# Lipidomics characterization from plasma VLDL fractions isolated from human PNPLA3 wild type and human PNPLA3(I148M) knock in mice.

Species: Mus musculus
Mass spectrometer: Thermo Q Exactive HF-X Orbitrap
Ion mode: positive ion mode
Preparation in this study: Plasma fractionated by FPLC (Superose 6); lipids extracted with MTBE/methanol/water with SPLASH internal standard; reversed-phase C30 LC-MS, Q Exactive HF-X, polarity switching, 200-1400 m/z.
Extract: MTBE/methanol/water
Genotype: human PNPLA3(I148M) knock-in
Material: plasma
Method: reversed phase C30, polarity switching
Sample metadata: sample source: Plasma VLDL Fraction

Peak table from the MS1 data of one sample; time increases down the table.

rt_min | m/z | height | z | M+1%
14.43 | 725.6883 | 1.3e5 | - | -
14.43 | 561.5726 | 1.2e5 | - | -
14.45 | 1112.9673 | 1.3e5 | - | -
14.45 | 392.2880 | 1.2e5 | - | -
14.46 | 1096.9712 | 2.5e5 | 1 | 70
14.46 | 224.9294 | 1.6e5 | - | -
14.46 | 302.3054 | 1.5e5 | - | -
14.46 | 251.4589 | 1.4e5 | - | -
14.48 | 245.9633 | 2.3e5 | 2 | 45
14.48 | 1113.9694 | 1.8e5 | - | -
14.48 | 245.9713 | 1.8e5 | - | -
14.48 | 1053.9277 | 1.5e5 | - | -
14.48 | 665.6002 | 1.4e5 | - | -
14.48 | 246.2220 | 1.2e5 | - | -
14.49 | 1068.9431 | 4.7e5 | 1 | 71
14.49 | 981.8615 | 4.5e5 | 1 | 63
14.49 | 1041.9291 | 3.7e5 | - | -
14.49 | 1067.9454 | 3.0e5 | - | -
14.49 | 246.2142 | 1.5e5 | - | -
14.51 | 1158.0126 | 2.6e5 | 1 | 89
14.51 | 998.8869 | 2.6e5 | 1 | 84
14.51 | 430.3645 | 1.2e5 | - | -
14.52 | 1048.9747 | 2.2e5 | - | -
14.52 | 961.8922 | 1.6e5 | 1 | 71
14.52 | 306.0314 | 1.3e5 | - | -
14.52 | 1030.9373 | 1.3e5 | - | -
14.52 | 809.6538 | 1.2e5 | - | -
14.52 | 329.0291 | 1.2e5 | - | -
14.54 | 1022.9584 | 2.2e5 | - | -
14.54 | 717.6144 | 1.5e5 | - | -
14.54 | 1021.9600 | 1.3e5 | - | -
14.54 | 1047.9762 | 1.2e5 | - | -
14.55 | 1003.8419 | 4.6e5 | 1 | 86
14.55 | 1007.9433 | 2.8e5 | 1 | 77
14.55 | 1051.9713 | 2.4e5 | 1 | 77
14.55 | 550.5395 | 1.8e5 | - | -
14.57 | 786.6720 | 2.1e5 | - | -
14.57 | 309.1305 | 1.4e5 | - | -
14.57 | 725.6887 | 1.3e5 | - | -
14.57 | 759.6741 | 1.3e5 | - | -
14.57 | 577.5135 | 1.2e5 | - | -
14.57 | 707.4920 | 1.1e5 | - | -
14.58 | 224.9330 | 1.5e5 | - | -
14.58 | 228.1169 | 1.2e5 | - | -
14.59 | 323.1458 | 1.8e5 | - | -
14.59 | 293.2700 | 1.7e5 | - | -
14.59 | 748.5229 | 1.5e5 | - | -
14.59 | 601.4725 | 1.4e5 | - | -
14.59 | 429.3190 | 1.4e5 | - | -
14.59 | 335.2192 | 1.4e5 | - | -
14.59 | 246.2428 | 1.3e5 | - | -
14.59 | 343.0451 | 1.3e5 | - | -
14.59 | 726.6118 | 1.3e5 | - | -
14.61 | 542.4271 | 1.5e5 | - | -
14.61 | 689.6441 | 1.1e5 | - | -
14.63 | 381.1497 | 1.1e5 | - | -
14.64 | 226.0122 | 1.6e5 | - | -
14.66 | 223.0701 | 1.5e5 | - | -
14.67 | 309.1306 | 1.5e5 | - | -
14.67 | 770.6908 | 1.2e5 | - | -
14.68 | 240.1531 | 1.3e5 | - | -
14.68 | 494.4765 | 1.3e5 | - | -
14.68 | 338.2175 | 1.3e5 | - | -
14.68 | 546.2860 | 1.1e5 | - | -
14.70 | 241.2023 | 2.9e5 | - | -
14.70 | 560.5254 | 2.0e5 | - | -
14.70 | 293.1723 | 1.5e5 | - | -
14.70 | 774.6014 | 1.2e5 | - | -
14.71 | 647.5591 | 3.2e5 | 1 | 57
14.71 | 625.5778 | 1.8e5 | - | -
14.71 | 665.5994 | 1.3e5 | - | -
14.71 | 241.0956 | 1.2e5 | - | -
14.71 | 291.2538 | 1.2e5 | - | -
14.71 | 293.2088 | 1.2e5 | - | -
14.71 | 302.3054 | 1.2e5 | - | -
14.73 | 251.2231 | 1.2e5 | - | -
14.74 | 684.5577 | 2.3e5 | - | -
14.74 | 231.1351 | 1.3e5 | - | -
14.74 | 503.4939 | 1.2e5 | - | -
14.78 | 637.6251 | 1.3e5 | - | -
14.78 | 313.1169 | 1.3e5 | - | -
14.79 | 323.2191 | 1.4e5 | - | -
14.80 | 294.9390 | 1.3e5 | - | -
14.82 | 384.3474 | 1.2e5 | - | -
14.82 | 714.6593 | 1.2e5 | - | -
14.82 | 356.9095 | 1.1e5 | - | -
14.83 | 421.3521 | 1.4e5 | - | -
14.83 | 578.5710 | 1.3e5 | - | -
14.85 | 321.2037 | 1.2e5 | - | -
14.88 | 366.1395 | 1.6e5 | - | -
14.88 | 848.6189 | 1.5e5 | - | -
14.88 | 216.1458 | 1.2e5 | - | -
14.88 | 730.6830 | 1.2e5 | - | -
14.88 | 372.2805 | 1.2e5 | - | -
14.89 | 744.5550 | 4.9e5 | 1 | 56
14.89 | 281.1723 | 1.3e5 | - | -
14.92 | 790.5895 | 1.4e5 | - | -
14.94 | 219.0861 | 1.3e5 | - | -
14.94 | 409.2551 | 1.3e5 | - | -
14.94 | 430.3645 | 1.2e5 | - | -
14.97 | 265.0908 | 1.5e5 | - | -
14.97 | 343.0451 | 1.2e5 | - | -
14.97 | 266.1967 | 1.2e5 | - | -
14.98 | 774.6018 | 3.9e5 | 1 | 37
14.98 | 240.1810 | 1.3e5 | - | -
14.98 | 228.1169 | 1.3e5 | - | -
14.98 | 714.6596 | 1.2e5 | - | -
15.00 | 452.3584 | 1.5e5 | - | -
15.00 | 331.2093 | 1.3e5 | - | -
15.00 | 295.2129 | 1.3e5 | - | -
15.00 | 393.3341 | 1.3e5 | - | -
15.00 | 585.4775 | 1.2e5 | - | -
15.01 | 785.2336 | 1.7e5 | 1 | 76
15.01 | 203.1504 | 1.4e5 | - | -
15.01 | 329.0293 | 1.1e5 | - | -
15.03 | 836.6177 | 2.8e5 | 1 | 60
15.03 | 665.5999 | 1.3e5 | - | -
15.04 | 834.6055 | 1.5e5 | - | -
15.04 | 268.1022 | 1.3e5 | - | -
15.04 | 251.2231 | 1.2e5 | - | -
15.06 | 776.5598 | 4.6e5 | 1 | 43
15.06 | 532.5304 | 1.6e5 | - | -
15.06 | 209.1649 | 1.4e5 | - | -
15.06 | 344.0471 | 1.4e5 | - | -
15.06 | 339.2142 | 1.3e5 | - | -
15.07 | 229.1047 | 1.3e5 | - | -
15.09 | 338.2174 | 1.2e5 | - | -
15.12 | 800.6177 | 1.7e5 | - | -
15.12 | 820.6233 | 1.5e5 | - | -
15.13 | 214.1802 | 1.4e5 | - | -
15.13 | 233.1537 | 1.2e5 | - | -
15.13 | 388.3939 | 1.2e5 | - | -
15.17 | 667.6628 | 1.2e5 | - | -
15.19 | 660.5569 | 2.1e5 | - | -
15.19 | 330.0314 | 1.3e5 | - | -
15.19 | 679.6354 | 1.2e5 | - | -
15.21 | 746.6067 | 5.5e5 | 1 | 43
15.21 | 720.5903 | 2.8e5 | - | -
15.21 | 218.1081 | 1.2e5 | - | -
15.23 | 744.6733 | 1.5e5 | - | -
15.26 | 824.6173 | 3.6e5 | 1 | 68
15.26 | 267.1570 | 1.7e5 | - | -
15.34 | 251.1254 | 1.2e5 | - | -
15.34 | 364.3057 | 1.2e5 | - | -
15.35 | 778.5759 | 4.3e5 | 1 | 50
15.35 | 275.1172 | 1.6e5 | - | -
15.35 | 243.0194 | 1.3e5 | - | -
15.37 | 248.0455 | 1.3e5 | - | -
15.37 | 430.3644 | 1.3e5 | - | -
15.38 | 475.4629 | 1.1e5 | - | -
15.40 | 245.1721 | 1.7e5 | - | -
15.40 | 546.2860 | 1.4e5 | - | -
15.40 | 476.3070 | 1.4e5 | - | -
15.40 | 378.3213 | 1.2e5 | - | -
15.40 | 335.2192 | 1.2e5 | - | -
15.41 | 214.1802 | 1.2e5 | - | -
15.43 | 266.1966 | 1.4e5 | - | -
15.43 | 302.2338 | 1.4e5 | - | -
15.44 | 256.0870 | 1.5e5 | - | -
15.44 | 277.0694 | 1.5e5 | - | -
15.44 | 405.1258 | 1.2e5 | - | -
15.44 | 204.1240 | 1.2e5 | - | -
15.46 | 261.0659 | 4.2e5 | - | -
15.46 | 242.0349 | 1.9e5 | - | -
15.46 | 605.5993 | 1.7e5 | - | -
15.47 | 277.2021 | 1.3e5 | - | -
15.47 | 665.6002 | 1.2e5 | - | -
15.47 | 267.1932 | 1.2e5 | - | -
15.47 | 268.1022 | 1.2e5 | - | -
15.48 | 752.5601 | 2.5e5 | 1 | 43
15.48 | 838.6328 | 1.7e5 | - | -
15.48 | 645.4985 | 1.3e5 | - | -
15.51 | 279.1577 | 1.3e5 | - | -
15.51 | 235.1916 | 1.1e5 | - | -
15.53 | 796.6221 | 2.5e5 | 1 | 59
15.53 | 469.3933 | 2.0e5 | - | -
15.53 | 344.0472 | 1.5e5 | - | -
15.54 | 610.5414 | 2.1e5 | - | -
15.54 | 716.5527 | 1.7e5 | - | -
15.54 | 241.0698 | 1.3e5 | - | -
15.54 | 1072.9434 | 1.2e5 | - | -
15.56 | 226.0122 | 1.6e5 | - | -
15.56 | 564.5367 | 1.3e5 | - | -
15.56 | 305.0291 | 1.3e5 | - | -
15.56 | 341.2299 | 1.2e5 | - | -
15.56 | 302.3055 | 1.2e5 | - | -
15.57 | 641.5121 | 2.0e5 | - | -
15.57 | 521.4548 | 1.3e5 | - | -
15.57 | 679.6357 | 1.2e5 | - | -
15.57 | 228.1458 | 1.2e5 | - | -
15.59 | 1011.9074 | 2.4e5 | 1 | 65
15.59 | 1034.8930 | 1.4e5 | - | -
15.59 | 258.1562 | 1.4e5 | - | -
15.60 | 786.6537 | 3.8e5 | - | -
15.65 | 1033.8895 | 1.6e5 | - | -
15.66 | 207.1493 | 1.3e5 | - | -
15.66 | 1013.9159 | 1.2e5 | - | -
15.69 | 421.3520 | 1.4e5 | - | -
15.71 | 341.1571 | 1.2e5 | - | -
15.72 | 295.2493 | 1.2e5 | - | -
15.75 | 754.5756 | 2.5e5 | 1 | 53
15.76 | 759.6382 | 5.6e5 | 1 | 45
15.76 | 658.6256 | 5.2e5 | 1 | 42
15.76 | 772.6229 | 2.0e5 | - | -
15.76 | 496.3852 | 1.2e5 | - | -
15.76 | 291.2538 | 1.2e5 | - | -
15.78 | 641.5985 | 4.0e5 | 1 | 44
15.78 | 211.0927 | 1.8e5 | - | -
15.78 | 730.6604 | 1.3e5 | - | -
15.78 | 770.6906 | 1.2e5 | - | -
15.80 | 643.6107 | 1.4e5 | - | -
15.80 | 230.1752 | 1.2e5 | - | -
15.80 | 270.1560 | 1.1e5 | - | -
15.81 | 621.6297 | 1.8e5 | - | -
15.82 | 364.3058 | 1.2e5 | - | -
15.84 | 497.4247 | 1.6e5 | - | -
15.84 | 218.1081 | 1.4e5 | - | -
15.84 | 243.0195 | 1.2e5 | - | -
15.86 | 632.5831 | 1.5e5 | - | -
15.87 | 277.2021 | 1.4e5 | - | -
15.87 | 266.1476 | 1.2e5 | - | -
15.87 | 475.4629 | 1.2e5 | - | -
15.89 | 407.3349 | 1.2e5 | - | -
15.90 | 223.0701 | 1.3e5 | - | -
15.90 | 339.0516 | 1.3e5 | - | -
15.90 | 759.6744 | 1.2e5 | - | -
15.91 | 987.8952 | 1.8e5 | - | -
15.91 | 747.5237 | 1.5e5 | - | -
15.91 | 551.2412 | 1.4e5 | - | -
15.91 | 333.2398 | 1.4e5 | - | -
15.91 | 430.3645 | 1.3e5 | - | -
15.91 | 488.5042 | 1.3e5 | - | -
15.91 | 748.5229 | 1.3e5 | - | -
15.91 | 224.9297 | 1.2e5 | - | -
15.91 | 633.6306 | 1.2e5 | - | -
15.91 | 409.2551 | 1.2e5 | - | -
15.93 | 299.2581 | 3.0e5 | - | -
15.93 | 346.3333 | 2.8e5 | - | -
15.93 | 570.5476 | 2.2e5 | - | -
15.93 | 786.6867 | 2.0e5 | - | -
15.93 | 726.6108 | 1.6e5 | - | -
15.93 | 512.3015 | 1.5e5 | - | -
15.93 | 1008.8681 | 1.2e5 | - | -
15.93 | 689.6438 | 1.2e5 | - | -
15.94 | 414.2698 | 1.5e5 | - | -
15.94 | 557.4462 | 1.3e5 | - | -
15.94 | 302.2338 | 1.3e5 | - | -
15.94 | 219.0860 | 1.2e5 | - | -
15.96 | 732.5476 | 1.5e5 | - | -
15.96 | 619.5963 | 1.4e5 | - | -
15.96 | 263.1494 | 1.2e5 | - | -
15.96 | 429.3189 | 1.2e5 | - | -
15.96 | 679.6352 | 1.2e5 | - | -
15.96 | 356.9095 | 1.2e5 | - | -
15.96 | 437.1934 | 1.2e5 | - | -
15.96 | 251.1254 | 1.2e5 | - | -
15.97 | 730.5750 | 1.9e5 | - | -
15.99 | 338.2175 | 1.5e5 | - | -
15.99 | 228.1457 | 1.3e5 | - | -
15.99 | 227.2118 | 1.2e5 | - | -
15.99 | 270.1560 | 1.1e5 | - | -
16.00 | 578.6606 | 1.4e5 | - | -
16.03 | 240.1900 | 1.2e5 | - | -
16.03 | 751.6330 | 1.2e5 | - | -
16.03 | 279.1577 | 1.2e5 | - | -
16.05 | 838.6327 | 2.6e5 | 1 | 54
16.05 | 668.6181 | 1.5e5 | - | -
16.05 | 249.1555 | 1.2e5 | - | -
16.06 | 221.1013 | 1.3e5 | - | -
16.06 | 295.2128 | 1.2e5 | - | -
16.06 | 343.0449 | 1.2e5 | - | -
16.08 | 222.1349 | 1.4e5 | - | -
16.08 | 307.2491 | 1.3e5 | - | -
16.08 | 321.2643 | 1.2e5 | - | -
16.09 | 754.6177 | 1.4e5 | - | -
16.11 | 265.1772 | 1.1e5 | - | -
16.14 | 637.6252 | 1.3e5 | - | -
16.14 | 216.1457 | 1.3e5 | - | -
16.14 | 703.5404 | 1.3e5 | - | -
16.14 | 311.1448 | 1.2e5 | - | -
16.15 | 587.5496 | 4.6e5 | 1 | 44
16.15 | 546.2856 | 1.2e5 | - | -
16.15 | 240.1810 | 1.2e5 | - | -
16.17 | 859.2524 | 2.6e5 | 1 | 72
16.20 | 494.4765 | 1.3e5 | - | -
16.21 | 256.0870 | 1.3e5 | - | -
16.23 | 293.2699 | 1.7e5 | - | -
16.23 | 295.2244 | 1.4e5 | - | -
16.23 | 291.2538 | 1.4e5 | - | -
16.23 | 255.1450 | 1.3e5 | - | -
16.23 | 337.1380 | 1.2e5 | - | -
16.24 | 815.6361 | 2.2e5 | - | -
16.24 | 658.6265 | 1.2e5 | - | -
16.24 | 409.3720 | 1.1e5 | - | -
16.25 | 220.9347 | 1.4e5 | - | -
16.25 | 258.1561 | 1.3e5 | - | -
16.27 | 230.1752 | 1.4e5 | - | -
16.29 | 814.6324 | 4.2e5 | - | -
16.30 | 222.1348 | 1.2e5 | - | -
16.32 | 535.5024 | 2.6e5 | - | -
16.32 | 257.1723 | 1.8e5 | - | -
16.32 | 281.2336 | 1.2e5 | - | -
16.33 | 393.3341 | 1.4e5 | - | -
16.33 | 229.1047 | 1.4e5 | - | -
16.33 | 263.1867 | 1.3e5 | - | -
16.35 | 505.5097 | 5.5e5 | - | -
16.35 | 254.1610 | 1.7e5 | - | -
16.36 | 799.6697 | 5.0e5 | 1 | 58
16.36 | 256.0869 | 1.3e5 | - | -
16.37 | 717.5636 | 2.9e5 | 1 | 51
16.39 | 712.6094 | 3.9e5 | 1 | 44
16.39 | 506.5132 | 2.0e5 | - | -
16.39 | 356.9094 | 1.1e5 | - | -
16.40 | 340.3324 | 1.3e5 | - | -
16.42 | 369.3513 | 2.8e5 | - | -
16.42 | 305.1574 | 1.3e5 | - | -
16.43 | 606.5100 | 3.2e5 | - | -
16.45 | 588.5565 | 2.6e5 | - | -
16.46 | 366.1395 | 1.5e5 | - | -
16.46 | 305.0291 | 1.4e5 | - | -
16.46 | 593.5123 | 1.3e5 | - | -
16.46 | 267.1930 | 1.2e5 | - | -
16.51 | 506.4729 | 2.9e5 | 1 | 50
16.51 | 381.3405 | 1.3e5 | - | -
16.52 | 429.3188 | 1.4e5 | - | -
16.54 | 513.4199 | 1.7e5 | - | -
16.54 | 585.4775 | 1.4e5 | - | -
16.54 | 215.1755 | 1.3e5 | - | -
16.55 | 637.6251 | 1.5e5 | - | -
16.55 | 437.1933 | 1.4e5 | - | -
16.55 | 246.2427 | 1.4e5 | - | -
16.55 | 207.1493 | 1.3e5 | - | -
16.55 | 665.5992 | 1.3e5 | - | -
16.55 | 294.2277 | 1.1e5 | - | -
16.57 | 226.1744 | 5.4e5 | - | -
16.57 | 648.5722 | 3.6e5 | 1 | 59
16.57 | 293.1722 | 1.6e5 | - | -
16.57 | 744.6735 | 1.5e5 | - | -
16.57 | 372.2804 | 1.3e5 | - | -
16.57 | 790.5891 | 1.3e5 | - | -
16.57 | 381.1495 | 1.2e5 | - | -
16.57 | 761.6730 | 1.2e5 | - | -
16.57 | 235.1916 | 1.2e5 | - | -
16.58 | 736.6397 | 1.2e5 | - | -
16.58 | 365.1925 | 1.2e5 | - | -
16.60 | 773.6532 | 2.1e5 | 1 | 56
16.60 | 804.5935 | 1.4e5 | - | -
16.60 | 272.9698 | 1.3e5 | - | -
16.61 | 610.5198 | 1.8e5 | - | -
16.63 | 364.3056 | 1.2e5 | - | -
16.64 | 306.0313 | 1.4e5 | - | -
16.64 | 212.1758 | 1.2e5 | - | -
16.66 | 216.1457 | 1.2e5 | - | -
16.67 | 219.1240 | 1.2e5 | - | -
16.68 | 638.5729 | 2.4e5 | - | -
16.68 | 790.6535 | 1.6e5 | - | -
16.68 | 245.1363 | 1.3e5 | - | -
16.68 | 606.6021 | 1.2e5 | - | -
16.68 | 531.5255 | 1.1e5 | - | -
16.68 | 293.1969 | 1.1e5 | - | -
16.70 | 726.6118 | 1.6e5 | - | -
16.70 | 1071.9396 | 1.3e5 | - | -
16.70 | 409.1981 | 1.3e5 | - | -
16.70 | 333.2399 | 1.2e5 | - | -
16.71 | 256.0869 | 1.5e5 | - | -
16.71 | 243.0194 | 1.4e5 | - | -
16.71 | 341.1570 | 1.3e5 | - | -
16.73 | 769.5954 | 2.9e5 | 1 | 46
16.73 | 219.0860 | 1.4e5 | - | -
16.73 | 277.2021 | 1.3e5 | - | -
16.73 | 723.5155 | 1.2e5 | - | -
16.73 | 337.1605 | 1.2e5 | - | -
16.74 | 764.6405 | 3.5e5 | 1 | 52
16.74 | 795.6115 | 1.5e5 | - | -
16.76 | 241.0697 | 1.4e5 | - | -
16.77 | 227.2118 | 1.3e5 | - | -
16.77 | 321.2644 | 1.3e5 | - | -
16.77 | 557.4463 | 1.3e5 | - | -
16.77 | 339.2142 | 1.3e5 | - | -
16.79 | 266.1475 | 1.5e5 | - | -
16.79 | 240.1899 | 1.3e5 | - | -
16.79 | 343.2458 | 1.2e5 | - | -
16.80 | 294.9390 | 1.5e5 | - | -
16.82 | 799.6699 | 1.7e5 | - | -
16.82 | 209.1649 | 1.4e5 | - | -
16.83 | 806.6075 | 1.9e5 | - | -
16.83 | 309.1674 | 1.2e5 | - | -
16.85 | 323.2190 | 1.5e5 | - | -
16.85 | 233.1537 | 1.3e5 | - | -
16.86 | 323.1827 | 1.7e5 | - | -
16.86 | 221.1013 | 1.5e5 | - | -
16.86 | 240.1531 | 1.4e5 | - | -
16.86 | 381.1496 | 1.2e5 | - | -
16.86 | 279.1576 | 1.2e5 | - | -
16.86 | 364.3056 | 1.2e5 | - | -
16.86 | 283.0702 | 1.1e5 | - | -
16.88 | 231.1202 | 2.0e5 | - | -
16.88 | 341.2299 | 1.2e5 | - | -
16.89 | 240.1810 | 1.4e5 | - | -
16.92 | 770.6904 | 1.5e5 | - | -
